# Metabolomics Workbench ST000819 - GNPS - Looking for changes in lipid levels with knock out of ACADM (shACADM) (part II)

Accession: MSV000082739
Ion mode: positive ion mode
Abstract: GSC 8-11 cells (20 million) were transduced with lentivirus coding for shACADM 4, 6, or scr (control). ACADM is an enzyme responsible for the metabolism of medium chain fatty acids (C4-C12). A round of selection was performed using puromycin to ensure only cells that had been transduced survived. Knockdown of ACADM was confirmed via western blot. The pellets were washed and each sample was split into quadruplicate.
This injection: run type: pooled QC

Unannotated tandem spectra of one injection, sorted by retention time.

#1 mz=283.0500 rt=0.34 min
#peak_mz	rel_int %
71.0367	7.8
71.0453	6.2
88.0660	24.1
96.9533	8.8
105.0900	9.2
107.0459	4.4
107.0861	3.3
114.9619	29.8
124.0428	12.9
133.0986	3.6
141.0644	6.3
156.1028	3.9
169.0776	4.1
171.0306	26.9
177.0440	100.0
177.1682	4.2
182.0767	4.3
191.1094	5.8
223.0835	6.3
226.0753	4.8
227.0847	15.5
230.0429	3.2
241.0986	3.3
247.1674	3.3
265.1668	6.9
265.2092	6.9
266.1024	3.4
266.1446	16.3

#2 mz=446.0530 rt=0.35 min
#peak_mz	rel_int %
112.8950	98.1
114.8949	50.0
116.8911	22.3
140.9939	15.6
162.9752	29.5
166.9509	14.5
167.9510	45.0
184.0946	17.4
191.9789	18.2
200.0670	100.0
207.9836	13.5
208.0087	24.3
244.9738	20.5
260.7585	21.2
265.9159	38.1
281.8973	15.7
295.8734	12.9
317.9223	13.3
326.9825	35.5
345.9523	13.9
347.9315	15.7
348.1504	14.0
364.0039	14.3
364.0672	10.7
386.0630	64.3
392.6615	32.6
429.2257	17.4
429.2764	15.5

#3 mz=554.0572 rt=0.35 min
#peak_mz	rel_int %
112.8953	66.2
114.8919	46.6
136.9407	48.0
166.9502	34.3
191.9770	18.4
193.9964	48.7
201.9360	23.6
234.9142	24.7
270.8302	40.1
278.9065	18.5
291.9453	22.7
292.8755	44.4
294.8751	100.0
295.8722	19.1
296.8690	49.6
300.9421	23.1
316.9182	29.6
321.8957	19.9
358.0052	25.2
372.0145	19.2
373.9626	60.0
453.8246	23.6
454.2051	36.8
455.7965	52.0
455.9591	28.4
456.2195	40.2
510.1386	20.0
517.8437	25.2

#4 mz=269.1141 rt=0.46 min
#peak_mz	rel_int %
57.0765	2.3
104.9949	9.0
107.0875	3.1
111.0434	2.5
112.8950	7.2
121.0358	2.8
131.0826	3.5
133.0608	2.9
135.0428	7.6
137.0918	4.1
139.0379	7.8
149.1001	4.3
153.0562	10.4
181.0862	3.2
181.1128	2.7
186.9946	19.3
191.1816	4.2
195.1029	6.1
209.1172	100.0
223.2127	3.5
224.1076	2.3
225.1012	4.8
237.1123	4.9
251.1297	56.9
251.1994	9.2
252.1359	2.7
253.0841	5.1
254.1097	4.0

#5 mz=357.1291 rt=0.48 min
#peak_mz	rel_int %
101.1084	2.3
112.8928	4.1
127.0432	2.1
134.0946	6.1
135.1113	2.7
136.9373	4.6
138.9398	2.2
173.1061	2.1
176.8696	3.2
184.0971	2.9
264.0561	4.6
275.0416	2.2
275.0638	11.2
275.1063	8.5
279.1629	2.7
282.0682	2.7
283.0433	6.4
283.0585	3.6
296.9212	5.6
296.9409	2.1
296.9859	6.0
301.0278	2.3
322.2223	6.7
338.9577	2.0
339.1747	5.4
340.1003	4.1
340.1809	6.1
357.1283	100.0

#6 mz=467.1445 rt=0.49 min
#peak_mz	rel_int %
112.8958	2.1
201.1619	2.7
215.1741	2.1
219.1779	1.7
252.1651	1.8
302.9466	2.5
303.1039	2.1
321.2586	6.8
337.0192	3.1
338.0259	5.6
339.2680	9.6
368.8647	1.8
393.0840	4.9
394.0936	14.4
406.9568	7.5
407.0681	2.7
407.1221	3.0
409.1604	5.6
414.2984	85.3
432.3104	29.5
450.1540	16.2
450.3195	38.7
467.1454	100.0

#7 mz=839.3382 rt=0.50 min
#peak_mz	rel_int %
425.1338	61.0
453.1646	100.0
839.3351	15.3

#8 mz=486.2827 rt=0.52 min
#peak_mz	rel_int %
83.0883	1.6
89.0615	0.7
100.1137	17.2
105.0716	1.3
121.0679	0.5
133.0867	1.2
187.1711	0.6
219.1742	0.8
267.1245	0.8
371.2233	1.6
387.1808	4.8
387.3236	0.9
409.3300	0.5
415.3234	1.1
426.1330	1.1
433.3317	2.0
451.2685	0.6
451.3357	3.0
469.3383	7.8
486.2824	100.0

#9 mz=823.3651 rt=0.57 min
#peak_mz	rel_int %
409.1593	26.4
437.1914	100.0
453.1645	9.5
823.3581	40.0

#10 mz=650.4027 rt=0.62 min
#peak_mz	rel_int %
119.0854	3.1
135.0732	1.4
219.1740	52.3
234.1886	1.6
236.1360	1.7
236.1860	2.0
281.1393	1.8
415.2115	14.0
432.2307	3.2
433.2347	1.4
437.1909	4.3
438.1894	1.9
453.1693	3.7
454.1735	8.6
456.1696	1.2
650.4005	100.0

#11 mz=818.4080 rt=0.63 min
#peak_mz	rel_int %
119.0858	10.6
135.0803	2.7
281.1388	4.6
387.1844	25.0
404.2070	12.4
415.2103	100.0
432.2372	52.0
818.4103	37.9

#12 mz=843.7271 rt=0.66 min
#peak_mz	rel_int %
412.2097	2.3
415.2014	13.1
415.2163	2.6
416.2158	16.9
428.2462	2.4
428.2967	2.4
428.3485	6.3
429.1609	2.4
429.2211	13.2
429.2952	6.3
432.2359	13.2
433.2552	4.8
437.1831	13.3
439.1832	2.7
453.1642	100.0
454.1641	7.0
455.1735	16.1
456.1628	4.1
456.1843	4.9
457.1592	7.9
457.1783	9.0
473.2744	3.3

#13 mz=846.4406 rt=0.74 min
#peak_mz	rel_int %
119.0863	11.3
135.0813	4.3
281.1385	11.7
295.1180	3.3
397.2008	3.7
415.2096	100.0
432.2361	36.4
846.4367	13.3

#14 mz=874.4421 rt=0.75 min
#peak_mz	rel_int %
119.0862	10.4
281.1375	3.8
415.2109	60.5
432.2371	11.9
437.1937	2.8
443.2045	67.5
453.1691	2.8
456.1814	2.1
459.1731	5.8
459.3102	3.1
460.2322	39.0
460.2641	100.0
460.3194	2.7
874.4442	25.0

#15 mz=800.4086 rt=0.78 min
#peak_mz	rel_int %
119.0852	8.7
281.1357	5.0
313.1201	7.0
369.1809	46.1
386.2096	27.1
397.1997	2.7
415.2101	100.0
432.2350	35.9
800.4104	31.8

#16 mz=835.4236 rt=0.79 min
#peak_mz	rel_int %
420.2176	2.7
421.2177	100.0
437.1914	16.1
453.1678	2.3
835.4161	64.8

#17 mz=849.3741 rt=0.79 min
#peak_mz	rel_int %
119.0861	5.0
120.0889	2.6
415.2106	13.9
416.2127	29.8
417.2153	29.5
418.2192	13.1
432.2372	4.2
433.2398	8.8
434.2422	9.0
435.1569	100.0
435.2410	5.5
437.1911	20.6
453.1654	17.7
849.3670	24.4

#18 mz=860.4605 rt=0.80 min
#peak_mz	rel_int %
119.0850	6.6
133.1006	3.6
281.1370	3.3
415.2100	23.2
429.2252	100.0
432.2346	11.4
445.2422	2.8
446.2503	56.0
446.3286	2.5
453.1722	2.7
474.2666	3.7
860.4504	28.2

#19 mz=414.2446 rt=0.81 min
#peak_mz	rel_int %
107.0874	5.6
111.0456	2.3
119.0861	97.6
129.0553	4.8
133.0648	10.0
135.0803	20.4
157.1011	2.7
159.1178	3.9
199.1112	4.0
207.1019	5.0
217.1217	3.2
247.1333	4.3
261.1107	3.4
263.1269	41.0
397.1998	100.0

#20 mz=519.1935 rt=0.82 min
#peak_mz	rel_int %
119.0858	3.9
184.0734	2.7
415.2151	2.1
416.2160	12.3
437.1914	100.0
459.1714	24.1
502.2864	8.3
519.1908	23.4

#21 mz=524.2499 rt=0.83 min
#peak_mz	rel_int %
331.1301	8.6
377.0902	4.6
387.1930	6.8
395.0983	22.8
433.1516	6.1
450.1498	2.4
451.1633	100.0
507.2209	6.7
524.2512	22.9

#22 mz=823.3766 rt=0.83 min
#peak_mz	rel_int %
407.1795	7.5
408.1851	9.5
409.1666	47.7
437.1909	100.0
438.1950	15.1
439.2001	11.0
453.1653	28.8
454.1691	12.0
455.1658	22.3
823.3730	82.6

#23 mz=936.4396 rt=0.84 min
#peak_mz	rel_int %
119.0861	7.3
281.1361	5.6
385.1645	2.1
393.0900	4.6
397.1987	3.0
415.2094	100.0
432.2350	28.6
449.1472	42.6
466.1792	2.2
505.2138	8.8
522.2384	26.8
919.4197	2.8
936.4375	59.7

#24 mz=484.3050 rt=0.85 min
#peak_mz	rel_int %
88.0777	2.7
88.1141	39.9
100.1130	2.0
119.0830	0.9
133.0694	0.9
175.1507	1.3
245.1595	0.8
263.1983	1.1
279.2288	1.0
283.1746	1.5
287.2093	1.0
297.2518	1.0
305.2452	1.2
317.2393	0.9
349.2672	0.8
371.3318	1.3
385.3495	1.2
387.3291	0.9
389.3406	5.2
395.3452	0.8
403.3568	14.3
413.3419	14.4
416.2211	1.0
431.3506	23.8
449.3598	20.0
467.3700	21.7
484.3029	100.0

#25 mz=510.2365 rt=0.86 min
#peak_mz	rel_int %
175.0170	3.0
331.1306	18.2
339.0427	2.7
369.1827	4.9
377.0897	4.8
387.1961	12.8
395.0981	27.2
433.1514	15.9
439.3568	3.0
451.1633	82.4
457.3596	2.8
466.3547	2.6
475.3774	11.5
493.2078	100.0
493.3650	2.9
493.3904	3.8
510.2357	33.9

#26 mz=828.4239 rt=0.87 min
#peak_mz	rel_int %
119.0862	16.5
135.0807	2.4
263.1283	16.5
281.1371	2.4
397.2007	86.1
414.2272	100.0
415.2093	57.5
432.2370	27.3
460.2648	4.0
828.4286	37.8

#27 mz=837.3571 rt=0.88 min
#peak_mz	rel_int %
421.2129	2.5
422.2180	3.6
423.1559	54.7
423.2114	3.6
437.1915	4.0
438.1951	2.4
439.2000	2.1
453.1663	100.0
495.2119	13.3
837.3642	27.7

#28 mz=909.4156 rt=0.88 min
#peak_mz	rel_int %
453.1658	11.9
495.2134	100.0
909.4143	20.9

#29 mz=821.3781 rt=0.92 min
#peak_mz	rel_int %
407.1228	2.4
407.1805	74.0
423.1548	5.9
435.1552	2.1
437.1917	100.0
453.1673	27.2
479.2366	14.7
821.3789	62.1

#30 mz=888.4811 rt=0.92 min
#peak_mz	rel_int %
119.0860	13.4
261.1109	22.9
263.1266	26.1
397.1967	7.6
415.2095	22.3
432.2339	13.6
439.2460	77.2
456.2697	6.2
457.2577	13.9
473.2593	11.2
474.2792	100.0
888.4830	73.9

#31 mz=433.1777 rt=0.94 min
#peak_mz	rel_int %
107.0873	2.8
119.0861	39.7
120.0895	23.1
133.0646	6.0
134.0681	3.6
135.0808	15.5
136.0835	9.9
281.1373	8.2
282.1417	14.3
398.2061	2.9
415.2089	2.6
416.2137	100.0

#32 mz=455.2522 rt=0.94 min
#peak_mz	rel_int %
59.0646	28.6
263.1229	0.7
335.1907	0.7
374.3279	0.8
384.2976	0.6
395.2097	0.7
402.3081	0.8
402.3474	0.9
420.3058	0.7
437.3316	2.1
438.3271	1.0
455.2524	100.0

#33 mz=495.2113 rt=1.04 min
#peak_mz	rel_int %
86.0978	2.8
104.1080	9.4
105.1100	2.8
124.9990	3.3
184.0724	74.6
185.0757	21.5
312.2616	2.1
435.1607	6.5
477.3166	22.6
495.2134	100.0

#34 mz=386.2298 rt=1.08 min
#peak_mz	rel_int %
57.0732	3.4
74.0982	17.8
85.0299	4.2
88.1137	7.1
119.0851	12.0
131.0871	3.1
133.0646	5.4
145.1026	4.4
157.1001	2.9
159.0795	13.4
159.1136	3.6
173.0995	3.8
173.1307	14.5
183.1175	3.7
187.1124	4.1
201.1275	11.9
215.1419	31.7
219.0996	2.8
219.1375	20.3
257.0574	4.4
313.1194	100.0
327.2482	2.8
333.2661	2.3
351.2038	2.6
351.2852	7.7
368.2009	3.4
369.1886	62.4
369.2978	3.4

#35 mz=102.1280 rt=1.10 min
#peak_mz	rel_int %
58.0686	9.6
60.0480	73.4
60.0845	18.0
61.0684	5.1
72.0840	2.3
74.0981	7.4
84.0833	6.7
102.1292	100.0

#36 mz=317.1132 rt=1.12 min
#peak_mz	rel_int %
71.0865	1.9
72.0970	1.5
81.0724	1.9
98.1047	1.8
98.9784	2.2
109.1040	2.0
123.1138	2.2
134.1051	2.1
150.1311	2.1
155.1438	2.0
175.1467	2.3
180.1501	2.7
194.1646	1.9
197.0440	2.8
197.0880	2.2
222.2311	1.5
230.2443	2.4
240.2055	1.7
246.2272	8.8
254.2578	2.9
256.9649	14.1
257.0147	2.9
264.2392	13.6
281.2451	1.5
282.2493	57.1
299.2536	1.6
300.2583	31.2
317.1137	100.0

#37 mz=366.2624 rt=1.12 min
#peak_mz	rel_int %
88.0763	4.2
88.1136	100.0
265.1440	2.2
279.0912	10.7
331.2600	5.5
366.2623	38.5

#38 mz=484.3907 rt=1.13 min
#peak_mz	rel_int %
88.0772	2.1
88.1136	9.9
89.0598	2.6
133.0835	3.1
177.1111	2.2
184.0722	2.8
185.0797	2.8
263.1288	2.3
273.2387	2.2
279.2313	3.4
319.2250	2.7
319.2625	2.4
327.1999	7.4
337.2322	2.3
355.2527	2.5
385.3484	3.5
389.3390	6.5
395.3379	2.8
397.1978	2.3
403.3564	24.0
413.3442	25.0
421.3656	12.9
431.3501	49.9
449.3613	47.9
467.3672	100.0
484.3849	91.7

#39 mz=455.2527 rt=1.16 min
#peak_mz	rel_int %
59.0641	46.7
119.0843	1.3
337.2661	1.1
395.3501	1.4
401.3369	2.1
402.2897	1.3
419.3437	2.6
419.3588	1.1
437.3545	1.2
438.2716	1.5
438.3470	1.3
455.2517	100.0

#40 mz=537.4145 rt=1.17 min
#peak_mz	rel_int %
105.0691	5.2
119.0844	7.4
123.0959	6.6
147.0705	5.7
221.1498	6.9
279.1236	8.5
389.3412	19.3
393.0974	6.2
394.0849	17.2
400.1830	7.6
405.3770	5.2
465.3639	5.0
465.3840	6.2
466.3772	23.0
477.2881	7.9
483.3964	5.7
484.3760	14.8
484.3886	7.8
501.3842	30.8
502.3903	45.4
502.4263	5.2
504.0996	7.0
519.4025	67.1
520.2369	52.8
520.2778	5.3
520.4047	25.9
520.4246	10.0
537.4102	100.0

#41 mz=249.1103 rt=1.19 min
#peak_mz	rel_int %
69.0350	3.5
77.0404	3.1
79.0543	4.6
105.0716	11.6
107.0839	2.0
118.1241	4.2
128.0627	4.7
132.1384	9.4
133.0648	100.0
133.0887	4.9
143.0842	4.2
151.0716	2.6
204.0890	2.5
219.1152	2.6
231.1057	2.6
249.1107	51.4

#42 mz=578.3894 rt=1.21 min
#peak_mz	rel_int %
104.1078	2.2
184.0728	15.7
502.3277	6.8
520.3383	100.0
578.3915	14.2

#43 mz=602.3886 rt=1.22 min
#peak_mz	rel_int %
104.1071	2.5
184.0728	13.7
526.3277	5.7
544.3380	100.0
602.3906	15.9

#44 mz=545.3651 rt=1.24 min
#peak_mz	rel_int %
86.0973	3.4
104.1073	18.9
105.1106	5.0
125.0000	4.7
184.0729	100.0
185.0763	29.8
258.1096	2.3
527.3317	51.8
543.6033	3.2

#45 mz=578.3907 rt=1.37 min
#peak_mz	rel_int %
104.1070	2.3
184.0718	11.0
451.1635	2.1
502.3268	7.1
518.3204	2.9
520.3380	100.0
578.3913	14.0

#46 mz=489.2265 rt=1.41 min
#peak_mz	rel_int %
59.0628	31.1
105.0722	3.2
119.0509	0.8
119.0851	3.9
120.0884	1.7
135.0788	0.7
209.1175	1.1
211.1238	1.4
249.1081	1.5
250.1064	0.8
303.2307	1.0
321.2433	1.0
369.1692	1.5
383.1485	1.3
392.3411	1.0
415.2148	1.2
416.2149	6.3
418.3662	1.2
418.3755	1.4
429.1324	1.2
436.3786	1.6
453.3204	0.8
454.3992	1.1
471.3320	2.5
472.2788	6.3
472.3850	1.1
472.4092	1.0
489.2268	100.0

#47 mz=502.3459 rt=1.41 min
#peak_mz	rel_int %
62.0622	2.6
88.1136	2.4
119.0856	2.9
133.0988	1.5
189.1622	3.0
198.0522	1.6
203.1794	3.5
216.0602	2.1
269.2237	4.5
287.2372	6.0
291.2292	3.2
313.2736	13.4
319.2805	4.8
330.2775	8.0
359.2048	7.0
361.2727	71.7
441.2358	4.2
443.2740	30.4
459.2448	2.7
484.2799	46.6
485.2907	5.9
485.3477	18.6
502.3428	100.0

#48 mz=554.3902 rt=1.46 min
#peak_mz	rel_int %
104.1077	2.7
184.0729	22.5
478.3291	8.7
496.3382	100.0
554.3923	15.1

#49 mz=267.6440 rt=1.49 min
#peak_mz	rel_int %
56.9707	6.7
57.0725	4.5
57.0778	2.2
58.0733	2.3
86.1005	8.2
104.1029	13.6
104.1100	25.6
112.9867	44.0
118.9187	35.0
124.9982	13.2
136.9320	27.7
162.9380	14.6
162.9429	28.3
166.0606	15.2
181.0269	11.9
184.0729	100.0
192.9537	51.3
240.0999	13.7

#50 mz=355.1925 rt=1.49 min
#peak_mz	rel_int %
59.0645	24.4
59.0730	9.5
102.0913	11.7
104.0789	10.1
111.0857	10.4
119.0835	41.0
133.0653	25.7
135.0850	11.5
159.1139	100.0
165.0822	9.6
165.1657	9.6
175.1375	9.8
186.9973	13.6
187.1064	10.2
205.1259	16.6
212.1238	10.8
221.1148	22.1
232.9506	15.1
273.1725	56.0
273.1863	15.0
295.1530	17.0
295.2149	12.8
299.1565	25.7
323.2675	22.3
337.2610	9.1
337.3058	47.0
338.2039	13.7
338.3401	9.1

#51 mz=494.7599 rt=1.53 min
#peak_mz	rel_int %
104.1049	8.3
184.0760	100.0
458.3634	8.7
478.3322	8.9
